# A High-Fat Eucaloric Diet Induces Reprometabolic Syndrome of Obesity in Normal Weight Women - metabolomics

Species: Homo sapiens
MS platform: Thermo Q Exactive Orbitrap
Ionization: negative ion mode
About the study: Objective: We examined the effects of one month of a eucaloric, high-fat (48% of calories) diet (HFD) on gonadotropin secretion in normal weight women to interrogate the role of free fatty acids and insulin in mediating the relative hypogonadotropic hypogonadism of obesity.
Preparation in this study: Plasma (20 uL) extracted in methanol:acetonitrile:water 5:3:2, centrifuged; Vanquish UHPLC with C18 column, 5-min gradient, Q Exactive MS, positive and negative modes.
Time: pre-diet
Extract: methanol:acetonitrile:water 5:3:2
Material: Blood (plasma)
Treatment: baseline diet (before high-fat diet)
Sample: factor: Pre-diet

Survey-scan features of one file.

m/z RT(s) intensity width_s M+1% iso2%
389.031 93 2.6e4 6 - -
388.030 94 1.1e5 6 - -
185.017 94 2.4e4 5 - -
620.979 95 2.2e5 6 - -
688.966 95 1.4e5 6 26 -
634.994 95 1.3e5 5 24 -
702.982 95 1.1e5 6 - -
567.007 95 9.7e4 5 - -
141.023 95 6.7e4 8 - -
784.985 95 4.2e4 6 - -
607.966 95 3.9e4 6 - -
227.101 95 3.0e4 15 - -
554.991 95 2.7e4 4 - -
794.928 95 2.3e4 3 - -
780.915 95 2.3e4 3 - -
83.010 95 1.9e4 5 - -
470.988 95 4.0e5 6 - -
538.975 95 3.8e5 6 13 -
403.000 95 3.5e5 6 11 -
552.991 95 2.8e5 5 - -
210.007 95 1.4e5 9 - -
525.963 95 6.1e4 6 - -
770.969 95 5.5e4 6 - -
649.010 95 5.5e4 5 - -
141.061 95 4.1e4 8 - -
608.962 95 3.1e4 4 - -
576.953 95 2.7e4 6 - -
622.979 95 2.3e4 5 - -
664.984 95 2.1e4 2 - -
712.926 95 1.9e4 3 - -
799.000 95 1.8e4 2 - -
143.020 95 2.3e5 8 - -
141.010 95 2.1e5 7 18 -
141.011 95 1.8e5 6 - -
485.004 95 1.7e5 6 15 -
126.996 95 1.5e5 4 - -
195.992 95 8.1e4 9 - -
124.000 95 5.8e4 8 - -
141.034 95 3.3e4 8 - -
76.003 95 1.9e4 22 - -
99.976 95 1.7e4 3 - -
115.006 95 1.7e4 7 - -
606.963 96 2.3e5 6 - -
716.997 96 6.8e4 5 - -
650.969 96 6.4e4 4 - -
742.940 96 5.6e4 6 - -
786.944 96 4.1e4 4 - -
732.972 96 2.9e4 4 - -
524.960 96 3.5e5 6 - -
592.947 96 1.8e5 7 - -
690.925 96 7.3e4 5 - -
471.991 96 4.7e4 6 - -
621.982 96 3.7e4 5 - -
472.986 96 3.4e4 5 - -
474.944 96 3.2e4 3 - -
582.981 96 3.0e4 4 - -
510.944 97 3.0e5 6 14 10
568.965 97 1.2e5 4 - -
718.956 97 5.9e4 4 - -
553.994 97 4.1e4 6 - -
652.927 97 3.8e4 4 - -
540.974 97 3.4e4 6 - -
140.998 97 3.0e4 8 - -
126.985 97 2.8e4 4 - -
826.899 97 1.8e4 3 - -
442.957 97 3.9e5 7 13 11
428.941 97 3.3e5 5 9 -
238.994 97 2.1e5 5 - -
472.946 97 1.9e5 4 - -
540.934 97 1.9e5 4 13 15
554.949 97 1.6e5 5 - -
622.937 97 1.3e5 5 16 -
486.962 97 1.3e5 4 - -
608.921 97 1.1e5 5 17 26
636.953 97 1.1e5 5 - -
346.974 97 7.6e4 5 - -
294.964 97 5.6e4 4 - -
428.976 97 4.7e4 5 - -
570.923 97 4.3e4 4 - -
772.928 97 4.2e4 4 - -
758.913 97 3.9e4 4 - -
406.957 97 3.9e4 3 - -
744.898 97 3.8e4 4 - -
706.899 97 3.8e4 4 - -
391.947 97 3.4e4 2 - -
526.958 97 3.1e4 6 - -
698.911 97 2.8e4 4 - -
840.914 97 2.4e4 3 - -
314.969 97 2.0e4 1 - -
774.887 97 1.9e4 3 - -
404.959 97 2.0e5 4 - -
496.928 97 1.8e5 5 16 17
578.932 97 1.3e5 7 - -
594.906 97 9.9e4 4 - -
418.975 97 9.2e4 5 - -
704.940 97 9.0e4 4 - -
676.909 97 7.6e4 4 - -
662.894 97 6.9e4 2 - -
414.961 97 6.5e4 4 - -
500.978 97 5.8e4 5 - -
638.911 97 5.6e4 3 - -
548.921 97 4.6e4 6 - -
632.904 97 4.2e4 4 - -
648.878 97 3.9e4 3 - -
466.919 97 3.4e4 4 - -
392.941 97 3.4e4 4 - -
420.933 97 3.4e4 4 - -
562.937 97 3.3e4 8 - -
593.951 97 3.2e4 8 - -
534.905 97 3.2e4 11 - -
616.908 97 2.9e4 6 - -
602.893 97 2.7e4 4 - -
488.960 97 2.6e4 4 - -
226.976 97 2.4e4 4 - -
514.899 97 2.2e4 3 - -
482.949 97 2.2e4 4 - -
646.920 98 6.1e4 8 - -
488.920 98 4.4e4 4 - -
322.995 98 3.5e4 7 - -
720.915 98 3.0e4 4 - -
584.939 98 2.6e4 2 - -
452.959 98 1.7e4 3 - -
224.978 98 2.6e5 6 - -
376.928 98 2.4e5 4 - -
390.943 98 2.4e5 5 - -
414.925 98 2.0e5 4 - -
458.931 98 1.9e5 4 9 19
526.918 98 1.7e5 4 - -
322.956 98 1.5e5 5 - -
444.915 98 1.4e5 4 - -
512.902 98 1.3e5 4 - -
482.913 98 1.2e5 4 - -
114.989 98 1.1e5 16 - -
158.988 98 1.1e5 6 - -
332.959 98 9.4e4 4 - -
336.972 98 8.7e4 5 - -
564.916 98 8.7e4 7 - -
580.890 98 8.6e4 3 - -
624.895 98 7.5e4 3 - -
556.908 98 6.4e4 4 - -
400.946 98 6.4e4 4 - -
308.979 98 6.3e4 6 - -
293.969 98 5.5e4 5 - -
566.874 98 5.1e4 3 - -
550.900 98 4.9e4 4 - -
430.936 98 4.8e4 4 - -
692.883 98 3.4e4 4 - -
452.923 98 3.1e4 3 - -
480.934 98 3.0e4 8 - -
664.852 98 2.9e4 2 - -
564.895 98 2.9e4 5 - -
528.916 98 2.9e4 4 - -
468.933 98 2.9e4 2 - -
686.854 98 2.6e4 1 - -
694.841 98 2.1e4 1 - -
412.946 98 2.0e4 4 - -
212.961 98 2.0e4 3 - -
498.887 98 8.6e4 3 - -
542.892 98 6.3e4 3 - -
528.877 98 6.0e4 3 - -
474.905 98 5.6e4 4 - -
610.880 98 4.5e4 4 - -
596.864 98 4.2e4 3 - -
452.903 98 3.9e4 3 - -
502.936 98 3.6e4 3 - -
678.868 98 3.3e4 4 - -
196.983 98 3.2e4 6 - -
454.918 98 3.0e4 2 - -
384.915 98 2.8e4 2 - -
550.879 98 2.8e4 3 - -
484.908 98 2.8e4 2 - -
482.892 98 2.6e4 2 - -
618.887 98 2.1e4 2 - -
300.954 98 2.1e4 2 - -
468.897 99 5.2e4 3 - -
536.863 99 3.5e4 3 - -
354.925 99 2.6e4 1 - -
604.852 99 2.6e4 1 - -
446.912 99 2.4e4 4 - -
500.884 99 2.1e4 3 - -
332.922 99 2.8e5 4 - -
430.899 99 1.4e5 4 - -
400.910 99 1.1e5 3 - -
288.953 99 8.4e4 4 - -
484.871 99 6.8e4 3 - -
386.931 99 5.8e4 3 - -
406.917 99 5.3e4 4 - -
416.920 99 4.5e4 4 - -
468.877 99 3.5e4 3 - -
470.892 99 3.3e4 2 - -
215.129 99 3.3e4 4 - -
286.938 99 3.2e4 11 - -
438.886 99 2.5e4 3 - -
506.874 99 2.2e4 2 - -
590.836 99 2.2e4 2 - -
650.836 99 2.1e4 2 - -
210.962 99 2.8e5 5 - -
362.912 99 2.3e5 3 - -
308.940 99 1.9e5 4 - -
416.884 99 1.1e5 3 - -
